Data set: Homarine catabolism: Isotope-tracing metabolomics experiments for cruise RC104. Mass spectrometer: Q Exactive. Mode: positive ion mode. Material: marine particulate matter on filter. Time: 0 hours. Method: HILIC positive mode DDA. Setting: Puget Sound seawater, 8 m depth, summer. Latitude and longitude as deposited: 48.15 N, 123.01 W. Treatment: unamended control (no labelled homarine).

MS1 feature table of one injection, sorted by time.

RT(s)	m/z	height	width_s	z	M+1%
896	274.2737	1.4e4	111	-	-
896	198.1277	7.8e3	17	-	-
897	349.9677	1.8e4	17	-	-
897	123.3942	1.1e4	20	-	-
897	520.3546	9.2e3	9	-	-
897	244.9744	9.1e3	15	-	-
897	142.1225	7.5e3	22	-	-
898	270.1479	2.9e4	8	-	-
898	189.0902	2.7e4	8	-	-
898	516.8501	7.9e3	8	-	-
898	112.0997	7.5e3	29	-	-
899	322.9460	2.8e4	45	-	-
899	257.1526	2.1e4	7	-	-
899	168.0501	1.1e4	29	-	-
899	141.0062	9.9e3	8	-	-
899	111.5410	9.3e3	11	-	-
899	153.0505	8.1e3	139	-	-
899	178.1225	7.6e3	21	-	-
899	175.1228	6.9e3	33	-	-
901	142.9385	1.3e4	46	-	-
901	396.3943	1.1e4	62	-	-
901	159.0614	7.2e3	41	-	-
901	274.9319	6.9e3	8	-	-
902	240.9563	1.7e4	30	-	-
902	286.0007	1.6e4	32	-	-
902	442.8829	1.3e4	11	-	-
902	97.0845	9.7e3	40	-	-
904	258.9544	2.8e4	37	-	-
904	285.0040	1.3e4	51	-	-
904	223.9449	1.2e4	22	-	-
904	470.9012	8.6e3	9	-	-
904	73.0654	8.0e3	26	-	-
904	406.9159	7.2e3	14	-	-
905	364.9444	1.8e4	32	-	-
905	468.9037	1.6e4	7	-	-
905	226.9765	1.1e4	28	-	-
905	283.9702	9.9e3	19	-	-
905	123.0652	9.7e3	51	-	-
905	448.9143	7.4e3	22	-	-
905	490.8858	7.1e3	8	-	-
905	319.1140	7.0e3	15	-	-
907	473.9632	1.9e4	15	1	50
907	195.0249	1.8e4	32	-	-
907	241.9428	1.6e4	24	-	-
907	327.9930	1.2e4	33	-	-
907	281.9352	1.0e4	39	-	-
907	284.9667	1.0e4	24	-	-
907	312.0158	8.3e3	22	-	-
907	74.5312	7.4e3	10	-	-
908	242.9769	3.0e4	28	1	19
908	350.9642	1.8e4	30	-	-
908	341.9937	1.3e4	11	-	-
908	123.0149	1.0e4	64	-	-
908	142.0037	7.3e3	24	-	-
909	282.9693	2.6e4	33	-	-
909	298.9467	1.8e4	21	-	-
909	257.9202	1.3e4	21	-	-
909	316.9449	1.1e4	8	-	-
911	142.0479	1.4e4	9	-	-
911	145.9853	8.1e3	20	-	-
912	88.1125	9.3e3	67	-	-
914	176.0254	8.0e3	26	-	-
914	142.0139	7.9e3	15	-	-
915	141.0064	1.1e4	110	-	-
915	126.0204	7.1e3	6	-	-
915	196.9751	6.9e3	16	-	-
916	357.9712	1.2e4	19	-	-
918	123.3943	1.4e4	15	-	-
918	184.0749	9.2e3	43	-	-
918	375.1157	8.4e3	32	-	-
918	178.0824	8.0e3	47	-	-
919	168.0499	1.1e4	8	-	-
920	97.0651	9.5e3	11	-	-
920	144.0309	8.9e3	35	-	-
920	138.9687	6.6e3	10	-	-
922	181.1626	7.8e3	18	-	-
923	83.0177	8.9e3	31	-	-
923	497.9177	7.2e3	17	-	-
925	184.0372	1.2e4	39	-	-
925	73.0654	7.1e3	16	-	-
926	179.0636	6.9e3	30	-	-
926	222.9524	6.7e3	19	-	-
926	140.0167	6.6e3	18	-	-
928	418.9515	9.8e3	14	-	-
928	253.9521	8.6e3	19	-	-
928	147.0077	7.0e3	32	-	-
928	186.0164	7.0e3	15	-	-
929	242.9956	7.6e3	18	-	-
929	145.0276	6.7e3	12	-	-
930	123.3941	1.4e4	32	-	-
930	188.9232	9.6e3	19	-	-
930	503.9107	9.6e3	48	-	-
930	175.1229	8.3e3	63	-	-
932	199.1692	9.8e3	78	-	-
932	164.6118	8.1e3	8	-	-
932	315.0033	7.7e3	56	-	-
934	165.0508	9.4e3	14	-	-
934	97.0652	9.4e3	7	-	-
934	97.0845	7.3e3	7	-	-
937	140.0042	4.2e4	95	-	-
